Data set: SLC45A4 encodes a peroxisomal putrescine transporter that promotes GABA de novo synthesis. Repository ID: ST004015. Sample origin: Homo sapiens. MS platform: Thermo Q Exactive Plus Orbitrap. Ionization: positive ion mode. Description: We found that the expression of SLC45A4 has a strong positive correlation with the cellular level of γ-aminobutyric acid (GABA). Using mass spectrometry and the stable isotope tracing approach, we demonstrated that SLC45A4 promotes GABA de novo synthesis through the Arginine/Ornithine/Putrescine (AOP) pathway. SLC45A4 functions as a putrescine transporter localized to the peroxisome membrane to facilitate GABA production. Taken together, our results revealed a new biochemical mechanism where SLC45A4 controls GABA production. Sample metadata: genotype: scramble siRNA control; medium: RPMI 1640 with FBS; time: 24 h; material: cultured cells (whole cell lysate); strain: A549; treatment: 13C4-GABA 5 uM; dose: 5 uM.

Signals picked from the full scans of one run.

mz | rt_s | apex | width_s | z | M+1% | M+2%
87.092 | 5 | 1.9e6 | 7 | 1 | 5 | -
721.505 | 71 | 5.0e5 | 4 | 1 | 51 | 14
708.510 | 71 | 4.2e5 | 6 | 1 | 53 | 14
680.479 | 72 | 1.1e6 | 7 | 1 | 48 | 12
663.452 | 72 | 4.4e5 | 7 | - | - | -
391.283 | 72 | 6.5e6 | 6 | 1 | 26 | -
413.265 | 72 | 1.4e6 | 6 | 1 | 25 | 4
436.341 | 72 | 8.6e5 | 6 | 1 | 28 | -
408.308 | 73 | 6.8e5 | 6 | 1 | 24 | -
244.190 | 73 | 4.2e5 | 6 | 1 | 17 | -
226.180 | 74 | 1.0e6 | 5 | 1 | 15 | -
228.195 | 74 | 9.1e5 | 6 | 1 | 13 | -
431.383 | 74 | 5.6e5 | 5 | - | - | -
444.379 | 74 | 6.3e5 | 7 | - | - | -
421.316 | 75 | 2.9e6 | 6 | 1 | 24 | 3
393.285 | 76 | 1.3e7 | 6 | 1 | 22 | 3
376.258 | 76 | 1.8e6 | 6 | 1 | 22 | -
398.241 | 76 | 1.6e6 | 6 | 1 | 23 | 4
830.565 | 77 | 3.5e5 | 6 | 1 | 48 | -
434.312 | 78 | 1.1e6 | 8 | 1 | 24 | -
832.582 | 78 | 8.3e5 | 6 | - | - | -
805.554 | 78 | 3.1e5 | 6 | - | - | -
834.598 | 78 | 1.1e6 | 6 | 1 | 56 | -
792.587 | 78 | 7.9e5 | 6 | 1 | 52 | -
794.565 | 78 | 4.1e5 | 6 | - | - | -
782.567 | 79 | 7.9e6 | 6 | 1 | 48 | -
808.582 | 79 | 4.4e6 | 6 | 1 | 52 | -
810.597 | 79 | 3.1e6 | 5 | 1 | 46 | -
806.567 | 79 | 1.9e6 | 5 | - | - | -
780.551 | 79 | 1.9e6 | 6 | 1 | 49 | -
768.587 | 79 | 1.6e6 | 6 | 1 | 49 | -
766.571 | 79 | 1.0e6 | 5 | - | - | -
836.613 | 79 | 9.9e5 | 5 | 1 | 49 | -
332.330 | 79 | 6.9e5 | 5 | 1 | 29 | -
804.550 | 79 | 5.8e5 | 6 | - | - | -
766.535 | 79 | 1.4e6 | 5 | 1 | 50 | -
750.541 | 79 | 1.4e6 | 5 | - | - | -
769.554 | 79 | 1.3e6 | 5 | 1 | 44 | 21
304.299 | 79 | 1.0e6 | 5 | 1 | 23 | -
794.602 | 79 | 1.0e6 | 6 | 1 | 54 | -
